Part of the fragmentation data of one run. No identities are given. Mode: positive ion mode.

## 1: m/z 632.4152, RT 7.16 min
145.100 3
159.117 5
161.133 3
199.149 2
213.164 4
227.141 3
227.176 2
241.198 5
245.154 5
247.168 4
259.171 2
337.254 5
355.265 100
356.268 30
357.269 5
373.274 16
374.277 4
429.231 7
430.233 2
445.227 3
447.243 33
448.249 9
449.251 3
465.255 40
466.259 13
467.258 3
483.262 9
484.266 2

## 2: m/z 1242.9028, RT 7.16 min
355.265 51
356.267 14
373.276 100
374.279 24
375.280 4
391.285 16
392.289 5
409.297 3
426.323 90
427.326 23
428.331 3
431.279 22
432.283 2
632.414 6
632.917 3
781.560 2
799.573 6
800.578 4
817.586 41
818.589 23
819.592 7
834.611 6
835.618 3
839.570 8
855.532 7
856.536 4

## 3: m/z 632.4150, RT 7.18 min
159.119 2
199.149 3
201.165 2
213.164 5
227.179 2
245.155 6
247.169 3
259.168 3
273.184 4
319.243 3
337.255 4
355.264 100
356.267 33
357.271 4
373.274 11
374.275 4
411.229 3
429.231 7
430.236 4
431.275 3
445.221 3
447.243 38
448.245 7
449.249 3
465.253 43
466.256 15
467.255 3
483.264 4

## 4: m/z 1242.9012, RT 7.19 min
337.254 2
355.264 47
356.268 13
373.275 100
374.278 27
375.280 3
391.285 14
392.289 5
409.298 3
426.323 96
427.326 24
428.329 5
431.278 19
632.412 4
632.917 3
799.575 5
800.577 4
817.586 35
818.588 21
819.591 5
834.612 6
835.618 3
839.569 6
855.533 4
856.534 3

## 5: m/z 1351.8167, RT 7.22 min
141.018 8
147.065 9
159.029 11
163.060 6
177.039 5
203.180 8
217.194 6
287.074 5
305.086 8
309.117 8
323.097 8
405.350 10
423.362 73
424.366 24
425.371 6
441.373 100
442.376 24
443.379 5
581.384 7
599.394 25
600.399 8
605.442 5
617.406 12
618.407 5
635.417 12
636.420 6
797.468 8
943.529 5

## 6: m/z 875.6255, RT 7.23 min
157.087 2
159.114 2
213.165 3
253.196 3
285.186 2
337.251 3
355.263 39
356.267 11
373.273 28
374.277 8
381.315 3
395.293 8
396.299 3
399.327 4
411.288 2
413.305 100
414.308 30
415.310 6
417.337 4
431.317 87
432.319 18
433.326 4
449.325 7

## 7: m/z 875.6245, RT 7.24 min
157.084 2
227.179 3
355.263 33
356.266 10
373.274 23
374.276 6
395.293 6
399.324 6
413.305 100
414.307 32
415.309 3
417.336 7
431.315 68
432.320 19
433.321 3
449.327 2
470.383 3

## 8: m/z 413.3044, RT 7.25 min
105.070 36
107.085 41
119.084 30
121.098 30
133.101 44
135.116 50
143.086 35
145.102 64
147.116 53
149.131 36
171.117 43
173.134 53
175.148 31
181.124 26
185.129 45
186.140 26
187.150 26
211.150 24
213.165 65
215.179 45
253.197 48
255.170 27
255.214 25
337.265 34
355.262 32
357.279 47
395.293 26
413.307 100

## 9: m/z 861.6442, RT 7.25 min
145.102 3
227.177 3
253.195 4
255.211 4
339.268 4
341.245 3
355.263 34
356.267 9
363.306 3
373.273 21
374.276 8
381.315 37
382.317 8
399.326 100
400.328 27
401.329 4
413.304 4
414.301 33
415.303 17
416.307 3
417.336 90
418.339 24
419.345 4
432.311 11
433.314 3
435.347 6
436.351 3
450.317 3

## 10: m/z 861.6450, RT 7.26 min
213.164 4
245.154 3
253.193 4
255.210 4
337.252 3
339.270 3
355.263 44
356.265 11
363.304 8
364.306 3
373.273 28
374.277 8
381.315 52
382.320 17
383.322 2
397.307 2
399.326 100
400.328 23
401.333 3
414.300 30
415.305 12
417.336 73
418.340 23
419.344 4
432.309 9
433.312 5
435.347 5
454.353 3

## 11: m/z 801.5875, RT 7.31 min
245.153 3
337.252 5
355.263 100
356.266 25
357.271 3
373.274 38
374.276 9

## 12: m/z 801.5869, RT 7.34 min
245.152 3
319.240 3
337.250 6
355.263 100
356.266 28
357.270 4
373.273 37
374.277 10
391.282 2

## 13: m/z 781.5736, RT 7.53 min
207.141 2
247.172 4
319.246 2
337.258 15
338.260 4
355.269 64
356.271 14
357.275 2
373.279 7
391.292 100
392.294 37
393.296 5

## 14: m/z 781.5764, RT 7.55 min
207.141 2
247.172 4
319.246 2
337.258 14
338.261 4
355.270 61
356.272 16
373.279 8
374.281 2
391.292 100
392.294 32
393.297 5

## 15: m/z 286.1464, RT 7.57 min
115.056 25
116.059 3
135.045 33
136.048 3
143.050 26
144.054 2
151.100 3
159.045 6
171.045 27
172.050 3
173.060 9
201.056 100
202.059 14
286.147 10

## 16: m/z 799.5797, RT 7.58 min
141.019 3
159.118 3
201.164 3
203.181 4
213.167 3
245.154 4
247.170 2
261.185 2
319.244 3
337.255 8
338.257 5
353.248 4
355.266 100
356.270 28
357.272 5
371.261 5
373.276 36
374.280 13
389.272 4
391.288 51
392.289 12
393.294 3
411.254 3
413.269 28
423.363 8
441.375 6
442.382 3
489.319 4

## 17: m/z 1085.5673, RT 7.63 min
127.040 10
141.019 12
145.051 38
149.133 4
159.031 4
163.061 19
177.041 4
177.167 6
189.166 8
191.182 4
201.167 9
203.182 12
205.161 5
217.197 15
321.085 4
365.324 8
405.356 26
406.358 9
423.368 100
424.370 30
425.374 6
441.377 8
567.410 16
568.414 7
581.390 7
582.394 5
599.402 12
600.402 5

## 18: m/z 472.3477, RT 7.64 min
119.088 29
133.102 25
145.102 100
159.119 27
165.092 36
166.128 27
171.119 34
185.135 21
199.151 38
201.167 24
209.137 23
213.166 32
227.185 38
248.148 22
253.198 38
254.202 27
255.209 28
267.206 36
269.196 35
281.241 25
355.265 32
356.265 25
379.304 75
380.280 25
380.305 27
431.277 22
440.326 39
454.340 67

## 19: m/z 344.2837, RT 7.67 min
100.969 10
103.075 8
120.090 9
135.116 7
136.116 8
144.102 35
145.107 9
152.991 8
156.092 8
162.118 16
168.137 9
183.176 40
187.153 12
192.987 7
201.002 8
201.184 12
221.068 8
247.125 8
254.200 8
255.145 8
265.118 8
271.238 8
285.211 29
285.276 10
286.219 15
300.233 8
307.265 8
344.281 100

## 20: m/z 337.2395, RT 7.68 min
119.086 8
131.090 11
136.030 7
143.085 9
144.091 9
147.118 12
157.103 10
159.118 29
161.134 8
173.131 22
177.124 10
187.082 7
191.108 7
195.118 8
199.147 13
209.131 11
211.103 8
213.167 13
223.141 14
237.092 8
241.162 8
247.120 8
271.110 12
307.167 8
309.820 8
319.247 9
320.251 15
337.238 100

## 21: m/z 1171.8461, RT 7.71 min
337.254 8
338.258 2
355.266 49
356.269 11
373.277 88
374.279 20
375.282 3
391.288 100
392.290 22
393.293 3
781.566 5
782.570 2

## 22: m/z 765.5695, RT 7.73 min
135.117 3
147.117 3
149.133 4
161.132 5
163.148 3
175.148 4
181.123 3
195.138 3
207.138 5
215.180 3
247.170 6
261.186 3
275.203 4
319.242 3
321.257 2
337.254 22
338.257 7
339.267 7
355.265 84
356.268 24
357.280 100
358.283 21
359.286 3
373.275 67
374.278 19
375.283 4
391.285 23
392.289 9

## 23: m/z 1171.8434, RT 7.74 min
337.253 10
338.256 3
355.265 52
356.267 16
373.275 100
374.278 21
375.281 3
391.286 95
392.289 25
393.292 3
781.565 5
782.564 3

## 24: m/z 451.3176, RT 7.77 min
133.102 8
143.085 7
147.116 7
151.111 9
159.117 9
161.131 11
169.099 7
175.111 7
195.139 8
199.147 14
213.163 8
219.182 6
227.182 10
247.170 8
319.240 11
337.252 36
338.255 22
355.263 100
356.266 22
357.274 9
373.274 28
374.279 8
391.285 8
411.223 10
413.265 17
429.231 28
430.240 6
447.243 25

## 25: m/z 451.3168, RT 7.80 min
133.100 11
135.117 6
145.102 14
147.115 7
159.117 10
171.116 8
173.131 8
187.147 9
189.166 7
191.144 7
199.148 9
211.149 7
213.165 10
215.177 9
229.159 10
319.245 11
337.251 44
338.259 11
355.263 100
356.265 25
373.274 22
381.315 8
411.217 7
413.267 10
429.233 21
430.231 11
447.239 21
448.239 9

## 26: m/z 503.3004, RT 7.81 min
145.102 20
157.099 16
159.117 17
173.131 15
179.070 11
185.133 13
199.146 17
205.084 12
209.132 53
217.084 14
219.103 15
223.147 18
227.143 29
245.153 32
259.169 19
261.183 13
299.199 23
301.217 55
302.219 16
351.231 18
353.247 18
431.255 24
432.263 15
449.268 55
450.272 11
467.278 100
468.282 32
485.292 12

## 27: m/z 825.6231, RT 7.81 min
135.116 5
159.117 6
191.142 5
255.211 5
271.205 5
301.254 5
337.253 13
338.256 5
355.263 55
356.266 14
363.303 4
365.320 6
373.274 48
374.277 13
381.315 29
382.320 7
383.329 5
391.284 25
392.287 6
399.326 61
400.329 14
401.337 13
413.267 5
417.336 100
418.339 26
419.345 5
435.347 23
436.348 8

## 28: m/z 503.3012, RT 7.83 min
119.085 13
143.084 18
145.100 21
157.101 30
169.099 20
171.116 14
185.133 24
199.148 29
205.085 16
209.132 38
211.146 14
219.102 17
227.143 42
245.151 47
247.170 29
259.168 21
299.199 33
301.215 64
302.221 28
347.234 13
351.234 14
353.248 21
431.257 24
449.267 49
450.274 14
467.278 100
468.285 33
469.287 16

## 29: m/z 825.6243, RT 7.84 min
131.083 9
149.131 8
163.146 9
203.175 8
241.195 10
299.236 8
337.252 23
355.263 84
356.265 17
357.275 14
363.305 15
365.318 8
373.273 68
374.275 27
381.314 67
382.319 13
383.328 11
391.283 23
392.287 12
397.308 40
399.325 100
400.327 23
401.341 17
413.262 10
415.321 15
417.335 93
418.340 30
435.345 21

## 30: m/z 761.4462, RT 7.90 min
95.085 10
109.101 23
121.099 11
145.047 17
147.115 20
161.134 11
163.147 12
175.147 10
181.118 10
215.182 10
233.185 10
269.221 9
275.202 14
279.233 16
299.138 10
300.140 14
316.287 10
337.250 39
353.247 10
355.261 100
357.277 66
369.209 13
373.159 12
373.273 53
374.172 9
374.245 11
391.280 26
423.363 35

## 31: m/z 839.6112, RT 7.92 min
251.180 4
269.192 3
287.203 17
288.204 6
289.216 4
295.207 4
313.218 15
314.219 4
337.254 8
353.253 3
355.265 37
356.268 12
373.277 41
374.279 8
377.287 22
378.292 7
391.285 16
392.287 6
395.298 100
396.301 31
397.312 27
398.314 8
413.308 54
414.310 14
415.322 27
416.327 4
431.318 37
432.322 10

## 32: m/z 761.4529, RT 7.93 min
107.086 16
121.100 12
135.117 18
141.021 13
173.132 16
177.163 13
187.148 12
189.165 18
195.137 14
203.181 17
207.182 12
215.179 15
219.210 13
275.201 14
279.235 17
297.245 11
299.139 25
301.154 20
337.255 36
339.273 12
355.265 96
357.281 100
357.322 19
369.212 15
373.275 60
391.289 20
396.297 16
475.174 19

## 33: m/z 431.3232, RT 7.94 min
109.102 19
119.088 12
133.103 22
143.088 26
145.104 47
147.119 18
157.104 26
159.118 28
161.098 13
169.104 22
171.119 15
173.135 12
183.119 19
197.135 15
211.150 15
225.167 26
235.172 15
251.182 27
253.199 14
269.193 43
287.205 30
295.209 18
313.220 15
349.295 12
377.290 40
395.301 100
396.304 29
413.312 31

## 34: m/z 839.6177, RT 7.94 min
225.168 3
235.171 4
251.183 6
269.194 3
287.206 18
288.209 4
295.210 3
313.221 15
314.223 4
337.257 9
339.233 3
355.269 42
356.273 10
373.279 34
374.282 8
377.289 22
378.292 6
391.290 11
393.285 3
395.301 100
396.304 25
397.313 11
413.310 50
414.314 12
415.325 9
431.322 36
432.325 8
433.327 3

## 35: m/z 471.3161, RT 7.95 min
100.077 2
121.103 3
159.119 2
163.119 3
175.155 3
180.112 2
191.101 2
193.087 2
197.133 2
199.149 3
201.166 2
213.166 3
217.194 2
221.155 2
269.194 2
326.234 2
333.955 2
349.293 2
377.293 2
395.301 3
396.295 3
447.257 2
449.255 2
453.296 3
453.311 2
454.520 2
469.293 3
471.316 100

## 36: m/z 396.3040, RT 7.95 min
121.101 23
131.086 39
143.088 100
145.103 94
157.104 40
159.119 40
161.098 38
165.131 20
169.103 59
170.109 23
171.118 29
183.118 64
184.125 22
196.134 20
197.134 57
209.136 30
216.077 21
223.152 27
225.167 68
249.168 21
251.183 43
287.206 46
295.209 24
313.220 41
327.238 30
339.234 28
377.290 25
396.302 21

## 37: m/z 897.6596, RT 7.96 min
235.173 4
251.185 3
253.198 3
269.194 4
287.204 11
288.209 3
295.210 3
313.221 12
314.225 4
367.302 2
377.288 17
378.292 6
393.284 3
395.300 100
396.304 27
397.315 9
413.311 51
414.314 14
415.322 6
416.329 2
423.372 2
431.322 50
432.327 11
433.325 3
449.329 6
467.284 4
485.296 3
504.312 3

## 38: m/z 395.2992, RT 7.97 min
131.087 25
143.087 100
145.102 100
157.101 41
159.120 20
161.097 27
169.102 69
171.117 32
173.134 17
183.117 50
184.124 22
185.133 19
197.135 28
199.148 26
209.133 16
213.167 16
223.150 30
225.165 70
239.185 15
251.182 39
267.211 17
287.202 36
295.209 20
327.236 17
339.235 26
357.273 37
377.289 20
395.300 39

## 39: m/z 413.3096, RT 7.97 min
105.071 21
107.086 39
119.087 83
133.102 43
135.117 23
143.085 30
145.103 33
147.117 37
155.085 39
157.102 33
159.119 59
161.135 24
169.102 37
173.135 41
175.151 23
197.135 82
211.150 23
215.182 25
225.166 26
269.192 23
289.215 33
353.251 34
377.284 23
395.298 100
396.303 26
397.311 27
411.251 30
413.307 76

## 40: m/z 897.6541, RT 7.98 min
136.081 5
145.100 7
235.169 5
251.180 7
269.197 4
271.215 4
287.203 15
295.207 4
313.219 14
377.287 20
378.289 5
379.298 4
393.287 7
395.298 100
396.300 35
397.312 14
413.308 68
414.311 12
415.321 8
431.267 5
431.318 65
432.322 10
433.328 5
437.197 6
449.270 5
449.328 5
450.335 5
503.307 5

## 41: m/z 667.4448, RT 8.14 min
159.115 5
193.092 5
222.163 5
259.083 11
259.124 8
277.090 6
285.099 5
302.243 7
335.188 9
335.198 6
335.212 5
337.238 11
338.246 5
351.193 17
352.187 6
353.198 100
354.202 22
357.233 8
369.190 9
370.219 7
371.210 73
372.213 32
378.721 6
387.204 6
389.219 11
487.275 6
526.272 7
667.439 6

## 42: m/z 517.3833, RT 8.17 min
119.085 4
122.057 4
135.114 4
145.098 3
147.117 4
161.137 3
216.181 3
223.124 5
258.158 3
290.172 3
300.112 3
395.443 3
413.232 3
431.246 11
432.250 3
449.256 11
450.259 4
450.301 4
463.291 3
467.264 4
487.376 13
488.379 8
489.374 5
499.384 4
501.353 3
514.337 5
515.368 12
517.384 100

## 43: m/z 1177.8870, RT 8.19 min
161.132 2
175.148 2
181.122 2
189.163 2
195.137 3
215.179 3
229.194 2
243.210 3
247.169 2
275.200 3
321.257 2
339.268 14
340.271 3
357.284 100
357.901 6
358.284 97
359.285 12
375.290 45
376.293 12
393.300 7
749.572 3
785.593 10
786.597 5

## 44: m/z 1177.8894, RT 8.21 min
149.132 2
161.132 3
175.147 4
181.122 3
189.163 4
195.138 4
201.163 2
203.179 2
215.179 4
221.153 3
229.194 3
243.210 4
247.169 3
275.199 4
321.257 3
339.268 20
340.271 5
357.284 100
357.902 11
358.284 99
359.285 15
375.291 54
376.293 16
377.294 2
393.300 11
749.571 4
785.593 13
786.596 6

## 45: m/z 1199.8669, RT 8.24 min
357.278 12
358.282 3
415.282 100
416.285 26
417.287 4
433.292 15
434.296 4
807.572 3

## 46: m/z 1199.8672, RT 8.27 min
357.277 13
358.282 4
415.282 100
416.285 26
417.288 3
433.292 16
434.295 4
805.530 2
807.573 3

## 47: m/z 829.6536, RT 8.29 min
135.118 2
149.130 3
161.132 3
163.147 4
175.150 3
189.163 4
201.163 4
203.178 4
215.178 6
229.194 3
243.210 4
255.208 4
257.225 3
299.257 8
357.278 22
358.281 6
365.320 5
366.320 2
381.315 3
383.330 19
384.334 6
399.322 4
401.341 100
402.344 27
403.346 7
419.351 9
420.356 3
437.194 3

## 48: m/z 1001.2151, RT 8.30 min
195.137 3
201.162 3
215.178 3
275.196 2
339.269 2
357.278 100
358.282 26
359.283 2
415.281 35
416.285 9
417.286 3
431.245 9
433.293 6
449.258 11
450.269 4
467.267 3
769.510 5
787.517 7
788.523 4
805.527 17
806.532 7
823.543 7
824.540 5
841.545 8
842.561 3

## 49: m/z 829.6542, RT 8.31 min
135.116 2
149.132 2
159.137 2
175.148 4
189.162 4
201.163 5
203.179 3
215.180 3
229.193 3
243.210 4
255.210 3
257.225 4
265.215 2
299.257 4
305.246 2
357.277 21
358.279 6
365.317 5
381.313 5
383.330 20
384.333 6
399.324 4
401.341 100
402.344 29
403.344 3
415.281 3
419.351 13
420.354 2

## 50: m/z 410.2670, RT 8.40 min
105.067 19
133.101 23
135.116 18
145.102 19
147.117 33
149.131 21
159.117 21
161.132 52
175.148 26
187.150 17
195.138 25
201.165 18
211.150 19
213.164 23
229.157 19
229.197 18
238.252 61
239.256 17
247.168 20
319.243 20
337.255 65
338.253 34
355.262 100
356.270 36
357.277 70
358.281 19
374.271 17
395.229 16

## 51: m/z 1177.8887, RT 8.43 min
339.269 4
355.264 7
356.267 2
357.280 100
358.284 24
359.287 3
373.274 9
374.277 3
375.290 12
376.293 3

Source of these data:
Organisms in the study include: Homo sapiens, Rattus norvegicus
Instrument: maXis
Preparation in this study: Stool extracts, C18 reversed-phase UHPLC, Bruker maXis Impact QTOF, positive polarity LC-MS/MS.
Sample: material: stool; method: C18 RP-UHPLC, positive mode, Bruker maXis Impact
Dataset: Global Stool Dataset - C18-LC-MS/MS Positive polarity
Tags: Stool
